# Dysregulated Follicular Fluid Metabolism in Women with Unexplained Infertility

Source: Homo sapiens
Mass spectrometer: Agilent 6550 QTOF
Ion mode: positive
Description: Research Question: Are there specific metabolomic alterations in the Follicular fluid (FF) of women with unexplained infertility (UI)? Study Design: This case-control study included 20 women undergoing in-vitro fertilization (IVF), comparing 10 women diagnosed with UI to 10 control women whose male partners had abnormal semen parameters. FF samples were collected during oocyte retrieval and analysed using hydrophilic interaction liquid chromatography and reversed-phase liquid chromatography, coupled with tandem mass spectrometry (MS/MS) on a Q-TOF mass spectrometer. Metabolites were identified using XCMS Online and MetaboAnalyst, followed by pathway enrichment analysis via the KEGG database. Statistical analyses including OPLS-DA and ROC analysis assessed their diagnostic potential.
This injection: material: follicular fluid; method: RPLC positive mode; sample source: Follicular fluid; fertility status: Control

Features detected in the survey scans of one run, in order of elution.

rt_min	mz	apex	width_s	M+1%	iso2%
3.26	361.976	7.0e2	108	-	-
3.26	246.186	6.3e2	23	-	-
3.26	149.942	5.3e2	53	-	-
3.26	253.004	4.4e2	17	-	-
3.33	192.158	1.3e3	26	-	-
3.33	190.142	5.0e2	20	-	-
3.38	115.054	1.0e4	50	-	-
3.38	116.106	3.7e3	26	-	-
3.38	191.014	3.3e3	327	-	-
3.38	190.077	3.3e3	22	20	-
3.38	202.088	1.1e3	26	-	-
3.38	156.032	7.7e2	27	-	-
3.38	243.950	6.5e2	64	-	-
3.38	174.033	5.0e2	34	-	-
3.38	189.018	4.7e2	22	-	-
3.38	250.802	4.1e2	19	-	-
3.38	179.990	4.1e2	33	-	-
3.42	144.044	1.0e3	53	-	-
3.42	150.091	9.2e2	43	-	-
3.42	173.997	8.0e2	155	-	-
3.42	189.129	5.8e2	28	-	-
3.42	256.818	5.3e2	29	-	-
3.46	262.163	5.9e3	20	16	-
3.46	271.165	2.0e3	80	-	-
3.46	239.973	1.5e3	201	-	-
3.46	328.061	8.8e2	121	-	-
3.46	223.044	6.4e2	16	-	-
3.46	368.716	5.4e2	37	-	-
3.46	287.242	5.0e2	48	-	-
3.46	127.111	4.6e2	22	-	-
3.46	129.956	4.6e2	23	-	-
3.46	222.959	4.3e2	34	-	-
3.52	268.004	5.5e3	229	-	-
3.52	319.163	5.1e3	53	25	-
3.52	208.955	3.6e3	240	-	-
3.52	159.116	2.6e3	78	-	-
3.52	303.934	1.9e3	128	-	-
3.52	157.080	1.7e3	27	-	-
3.52	158.083	1.2e3	66	-	-
3.52	326.951	1.1e3	111	-	-
3.52	198.095	9.6e2	56	-	-
3.52	102.054	8.9e2	70	-	-
3.52	197.091	8.3e2	26	-	-
3.52	121.082	7.2e2	30	-	-
3.52	162.053	6.8e2	13	-	-
3.52	133.970	6.1e2	46	-	-
3.54	230.185	9.5e3	27	14	-
3.54	131.117	3.9e3	43	-	-
3.54	316.174	3.2e3	32	-	-
3.54	315.012	2.4e3	159	-	-
3.54	137.044	1.1e3	39	-	-
3.54	283.261	8.5e2	111	-	-
3.54	176.102	6.6e2	21	-	-
3.54	165.060	6.1e2	27	-	-
3.54	285.062	5.6e2	43	-	-
3.54	171.019	5.6e2	34	-	-
3.54	161.038	4.8e2	24	-	-
3.54	219.136	4.8e2	16	-	-
3.59	156.076	4.8e3	64	-	-
3.59	243.924	2.5e3	130	-	-
3.59	179.126	1.3e3	24	-	-
3.59	357.247	9.1e2	12	-	-
3.59	285.924	8.0e2	45	-	-
3.59	157.033	7.2e2	44	-	-
3.59	150.055	6.9e2	31	-	-
3.59	174.087	6.8e2	29	-	-
3.59	158.020	6.7e2	40	-	-
3.59	325.291	6.5e2	34	-	-
3.59	171.982	6.5e2	56	-	-
3.65	147.076	4.6e3	60	-	-
3.65	126.091	3.6e3	22	-	-
3.65	139.050	3.2e3	147	-	-
3.65	168.112	2.5e3	27	-	-
3.65	190.083	1.9e3	33	-	-
3.65	166.071	1.6e3	39	-	-
3.65	179.022	1.1e3	63	-	-
3.65	268.103	1.1e3	39	-	-
3.65	249.981	1.0e3	128	-	-
3.65	333.142	9.4e2	31	-	-
3.65	184.132	7.8e2	16	-	-
3.65	259.056	6.8e2	97	-	-
3.65	109.028	6.0e2	94	-	-
3.65	369.351	5.1e2	54	-	-
3.65	116.970	4.6e2	18	-	-
3.69	114.066	8.2e3	44	-	-
3.69	191.940	7.2e3	221	-	-
3.69	172.132	3.4e3	19	-	-
3.69	200.127	1.5e3	27	-	-
3.69	269.004	1.2e3	171	-	-
3.69	270.017	1.2e3	63	-	-
3.69	171.114	1.2e3	36	-	-
3.69	148.053	1.1e3	11	-	-
3.69	149.064	1.1e3	28	-	-
3.69	140.054	1.1e3	116	-	-
3.69	230.098	9.8e2	39	-	-
3.69	143.039	9.4e2	60	-	-
3.69	221.115	6.2e2	18	-	-
3.69	170.992	5.8e2	56	-	-
3.69	391.112	5.8e2	36	-	-
3.72	132.079	4.8e3	69	-	-
3.72	201.072	4.8e3	28	-	-
3.72	213.157	2.2e3	43	-	-
3.72	124.040	1.9e3	126	-	-
3.72	199.056	1.2e3	29	-	-
3.72	202.142	9.2e2	43	-	-
3.72	155.069	9.0e2	22	-	-
3.72	114.947	8.6e2	128	-	-
3.72	232.966	7.8e2	116	-	-
3.72	265.106	6.8e2	24	-	-
3.72	209.152	6.7e2	16	-	-
3.72	101.023	6.1e2	19	-	-
3.72	249.054	5.8e2	54	-	-
3.72	176.122	5.2e2	24	-	-
3.78	114.091	5.8e3	27	11	-
3.78	205.096	5.3e3	65	-	-
3.78	135.045	4.1e3	114	-	-
3.78	136.062	3.5e3	66	-	-
3.78	175.036	3.1e3	333	-	-
3.78	135.052	2.2e3	29	-	-
3.78	152.054	2.0e3	58	-	-
3.78	138.064	1.8e3	53	-	-
3.78	178.087	1.8e3	36	-	-
3.78	176.070	1.7e3	71	-	-
3.78	127.122	1.5e3	17	-	-
3.78	225.998	1.4e3	67	-	-
3.78	123.054	1.2e3	87	-	-
3.78	171.074	1.2e3	19	-	-
3.78	200.070	1.1e3	22	-	-
3.78	104.070	1.0e3	78	-	-
3.78	148.096	8.1e2	16	-	-
3.78	232.153	7.7e2	16	-	-
3.78	282.119	7.6e2	49	-	-
3.78	135.010	7.2e2	49	-	-
3.78	214.144	4.6e2	20	-	-
3.86	264.134	5.4e3	58	-	-
3.86	345.177	5.2e3	50	24	-
3.86	245.124	4.5e3	36	24	-
3.86	130.085	3.6e3	25	-	-
3.86	289.124	3.1e3	20	-	-
3.86	172.096	2.6e3	17	-	-
3.86	164.107	1.8e3	32	-	-
3.86	191.070	1.7e3	20	-	-
3.86	141.053	1.5e3	127	-	-
3.86	317.183	1.5e3	63	-	-
3.86	357.211	1.3e3	13	-	-
3.86	157.072	1.0e3	42	-	-
3.86	165.053	9.7e2	39	-	-
3.86	194.080	9.4e2	27	-	-
3.86	224.129	7.8e2	33	-	-
3.86	398.136	6.4e2	15	-	-
3.86	161.069	5.4e2	29	-	-
3.91	318.189	7.5e3	26	-	-
3.91	215.138	4.7e3	17	-	-
3.91	177.101	3.5e3	22	-	-
3.91	197.005	2.5e3	260	-	-
3.91	183.147	1.5e3	21	-	-
3.91	178.024	1.2e3	55	-	-
3.91	255.120	1.1e3	36	-	-
3.91	186.992	9.5e2	68	-	-
3.91	376.231	9.5e2	15	-	-
3.91	255.157	8.4e2	36	-	-
3.98	222.112	1.4e3	94	-	-
3.98	219.174	9.3e2	17	-	-
4.07	209.136	8.3e3	23	-	-
4.07	316.131	7.7e3	23	-	-
4.07	221.112	4.6e3	14	-	-
4.07	241.109	3.9e3	34	-	-
4.07	260.148	3.2e3	19	-	-
4.07	240.068	3.2e3	26	-	-
4.07	299.151	2.9e3	31	-	-
4.07	218.054	2.7e3	19	-	-
4.07	122.058	2.3e3	35	-	-
4.07	220.051	1.5e3	19	-	-
4.07	298.108	1.5e3	27	-	-
4.07	288.100	1.5e3	47	-	-
4.07	377.139	1.4e3	19	-	-
4.07	299.114	1.4e3	51	-	-
4.07	180.086	1.2e3	50	-	-
4.07	219.055	1.2e3	19	-	-
4.07	292.050	1.2e3	19	-	-
4.07	184.027	1.1e3	39	-	-
4.07	239.051	9.7e2	171	-	-
4.14	319.134	9.1e3	14	-	-
4.14	229.068	7.2e3	18	-	-
4.14	294.016	3.4e3	36	-	-
4.14	290.195	2.2e3	56	-	-
4.14	291.140	1.8e3	31	-	-
4.14	223.062	1.3e3	52	-	-
4.14	284.175	9.3e2	23	-	-
4.14	114.127	8.8e2	23	-	-
4.22	168.065	7.9e3	18	-	-
4.22	174.159	4.6e3	17	-	-
4.22	156.101	4.6e3	18	-	-
4.22	232.093	4.2e3	22	-	-
4.22	160.095	3.5e3	30	-	-
4.22	292.018	3.0e3	39	-	-
4.22	129.101	3.0e3	23	-	-
4.22	235.095	2.9e3	27	-	-
4.22	210.113	2.8e3	39	-	-
4.22	309.236	1.6e3	31	-	-
4.22	313.161	1.5e3	78	-	-
4.22	285.177	1.5e3	26	-	-
4.22	308.761	1.0e3	62	-	-
4.22	142.047	8.2e2	84	-	-
4.30	153.090	5.5e3	87	-	-
4.30	151.075	4.9e3	111	-	-
4.30	193.083	4.3e3	21	-	-
4.30	223.095	3.3e3	40	-	-
4.30	171.099	1.8e3	46	-	-
4.30	268.173	1.7e3	29	-	-
4.30	265.138	1.5e3	55	-	-
4.30	233.119	1.5e3	21	-	-
4.30	112.080	1.4e3	44	-	-
4.30	226.146	1.3e3	25	-	-
4.30	279.120	1.2e3	17	-	-
4.37	133.085	5.3e3	70	-	-
4.37	142.085	4.5e3	21	-	-
4.37	207.099	2.3e3	30	-	-
4.37	121.038	2.2e3	76	-	-
4.37	319.188	2.1e3	46	-	-
4.37	147.044	2.1e3	103	-	-
4.37	180.021	1.5e3	17	-	-
4.37	250.989	1.2e3	177	-	-
4.43	281.103	1.0e4	21	-	-
4.43	181.083	6.2e3	33	-	-
4.43	101.059	5.5e3	20	-	-
4.43	283.101	4.1e3	17	-	-
4.43	286.164	3.8e3	21	-	-
4.43	291.194	3.5e3	25	-	-
4.43	249.109	3.4e3	25	-	-
4.43	227.127	3.3e3	29	-	-
4.43	169.085	3.1e3	98	-	-
4.43	182.126	2.9e3	16	-	-
4.43	222.030	2.1e3	17	-	-
4.43	199.094	2.1e3	70	-	-
4.43	277.102	1.8e3	26	-	-
4.43	241.142	1.7e3	38	-	-
4.43	197.079	1.7e3	33	-	-
4.43	106.071	8.5e2	59	-	-
4.50	257.056	6.2e3	16	-	-
4.50	355.062	5.6e3	41	23	-
4.50	137.132	5.5e3	24	-	-
4.50	302.114	5.0e3	16	-	-
4.50	127.074	3.7e3	92	-	-
4.50	152.069	3.6e3	29	-	-
4.50	169.123	3.0e3	29	-	-
4.50	334.220	3.0e3	40	-	-
4.50	136.073	2.9e3	56	-	-
4.50	150.091	2.2e3	41	-	-
4.50	192.103	2.1e3	54	-	-
4.50	214.088	1.9e3	71	-	-
4.50	212.163	1.8e3	24	-	-
4.50	273.105	1.4e3	39	-	-
4.50	293.135	1.4e3	59	-	-
4.50	283.151	1.4e3	64	-	-
4.50	311.144	1.3e3	37	-	-
4.50	325.161	1.3e3	82	-	-
4.50	209.077	1.2e3	62	-	-
4.50	377.043	1.2e3	24	-	-
4.50	236.129	8.5e2	25	-	-
4.57	102.091	9.1e3	16	-	-
4.57	109.065	8.9e3	29	-	-
4.57	243.118	7.5e3	20	-	-
4.57	295.151	4.3e3	20	-	-
4.57	460.216	3.6e3	17	-	-
4.57	318.226	3.4e3	28	-	-
4.57	145.065	3.0e3	93	-	-
4.57	173.079	2.9e3	35	-	-
4.57	408.270	2.8e3	35	-	-
4.57	284.204	2.7e3	29	-	-
4.57	201.158	2.6e3	16	-	-
4.57	170.117	2.3e3	62	-	-
4.57	274.163	2.0e3	34	-	-
4.57	164.107	1.8e3	17	-	-
4.57	144.137	1.8e3	32	-	-
4.57	114.947	1.5e3	40	-	-
4.57	297.167	1.4e3	40	-	-
4.57	129.034	1.2e3	33	-	-
4.57	392.284	9.2e2	83	-	-
4.57	326.046	8.9e2	171	-	-
4.64	140.107	5.6e3	20	-	-
4.64	404.262	4.4e3	20	-	-
4.64	288.179	3.9e3	32	-	-
4.64	206.073	3.4e3	16	-	-
4.64	278.145	2.2e3	36	-	-
4.64	385.196	2.1e3	24	-	-
4.64	168.104	1.8e3	52	-	-
4.64	260.184	1.6e3	46	-	-
4.64	256.173	1.6e3	32	-	-
4.64	116.059	1.4e3	17	-	-
4.70	135.116	9.2e3	61	-	-
4.70	179.064	9.0e3	24	-	-
4.70	211.130	7.4e3	40	-	-
4.70	363.161	6.7e3	28	-	-
4.70	153.127	6.4e3	93	18	-
4.70	107.085	6.1e3	89	-	-
4.70	189.101	5.6e3	24	-	-
4.70	125.059	2.9e3	70	-	-
4.70	218.174	2.9e3	16	-	-
4.70	249.147	2.4e3	68	-	-
4.70	278.147	2.0e3	28	-	-
4.70	351.283	1.8e3	20	-	-
4.70	141.126	1.0e3	71	-	-
4.70	165.068	9.6e2	29	-	-
4.79	169.131	9.5e3	23	-	-
4.79	223.131	7.4e3	70	-	-
4.79	446.236	6.6e3	23	-	-
4.79	344.206	6.0e3	19	-	-
4.79	348.235	3.8e3	32	-	-
4.79	171.113	3.2e3	24	-	-
4.79	345.205	2.7e3	32	-	-
4.79	163.037	2.4e3	95	-	-
4.79	336.236	2.4e3	24	-	-
4.79	310.125	1.8e3	19	-	-
4.79	288.143	1.8e3	19	-	-
4.79	225.109	1.8e3	90	-	-
4.79	328.203	1.1e3	20	-	-
4.79	147.981	1.0e3	193	-	-
4.84	238.139	9.7e3	16	-	-
4.84	177.053	9.6e3	32	-	-
4.84	172.017	6.6e3	400	-	-
4.84	163.074	5.6e3	55	-	-
4.84	142.122	5.5e3	20	-	-
4.84	271.151	4.3e3	29	-	-
4.84	333.201	3.7e3	16	-	-
4.84	221.115	2.3e3	65	-	-
4.84	392.263	2.2e3	52	-	-
4.84	177.033	2.1e3	229	-	-
4.84	187.110	1.8e3	85	-	-
4.84	301.119	1.4e3	32	-	-
4.84	187.002	1.3e3	90	-	-
4.84	320.202	1.3e3	28	-	-
4.84	373.231	1.2e3	16	-	-
4.84	100.942	1.0e3	16	-	-
4.91	245.077	1.0e4	23	14	-
4.91	172.169	6.5e3	23	-	-
4.91	121.029	5.5e3	94	-	-
4.91	155.106	5.4e3	39	-	-
4.91	332.205	5.0e3	18	-	-
4.91	365.228	4.9e3	48	31	-
4.91	257.135	3.4e3	31	-	-
4.91	268.153	3.4e3	51	-	-
4.91	202.085	3.3e3	15	-	-
4.91	182.118	2.6e3	18	-	-
4.91	269.186	2.4e3	41	-	-
4.91	359.215	2.3e3	15	-	-
4.91	265.141	2.1e3	44	-	-
4.91	270.189	2.0e3	27	-	-
4.91	152.108	1.9e3	23	-	-
4.91	320.241	1.7e3	48	-	-
4.91	285.178	1.6e3	23	-	-
4.91	379.190	1.5e3	23	-	-
4.91	156.977	1.4e3	91	-	-
4.91	112.955	1.2e3	100	-	-
4.96	244.153	1.0e4	23	-	-
4.96	151.147	9.4e3	27	-	-
4.96	167.142	5.1e3	69	-	-
4.96	298.220	3.5e3	27	-	-
4.96	365.193	2.4e3	34	-	-
4.96	231.100	2.3e3	43	-	-
4.96	269.134	2.2e3	93	-	-
4.96	103.075	2.1e3	66	-	-
4.96	163.051	1.6e3	24	-	-
4.96	127.978	1.3e3	102	-	-
4.96	186.992	1.1e3	28	-	-
5.04	287.145	8.3e3	19	-	-
5.04	277.141	6.3e3	44	-	-
5.04	225.147	4.5e3	67	-	-
5.04	292.163	3.5e3	32	-	-
5.04	102.947	3.3e3	283	-	-
5.04	393.220	3.2e3	15	-	-
5.04	390.246	3.0e3	31	-	-
5.04	312.236	2.8e3	16	-	-
5.04	219.101	2.7e3	32	-	-
5.04	136.060	2.6e3	31	-	-
5.04	374.249	2.2e3	24	-	-
5.04	436.339	2.0e3	84	-	-
5.04	200.093	1.8e3	87	-	-
5.04	186.066	1.8e3	124	-	-
5.04	309.180	1.7e3	45	-	-
5.04	128.998	1.4e3	126	-	-
5.04	183.913	1.2e3	103	-	-
5.09	193.121	6.1e3	106	-	-
5.09	270.060	4.8e3	24	-	-
5.09	113.059	4.5e3	373	-	-
5.09	298.189	4.5e3	21	-	-
5.09	185.094	2.7e3	37	-	-
5.09	131.068	2.6e3	65	-	-
5.09	233.116	2.5e3	54	-	-
5.09	330.190	2.3e3	36	-	-
5.09	315.226	2.1e3	27	-	-
5.09	304.245	1.9e3	24	-	-
5.09	358.219	1.9e3	27	-	-
5.09	360.234	1.8e3	53	-	-
5.09	349.236	1.7e3	38	-	-
5.09	299.184	1.6e3	54	-	-
5.09	266.173	1.4e3	16	-	-
5.09	171.138	1.4e3	63	-	-
5.09	362.250	1.2e3	39	-	-
5.18	226.179	1.0e4	24	-	-
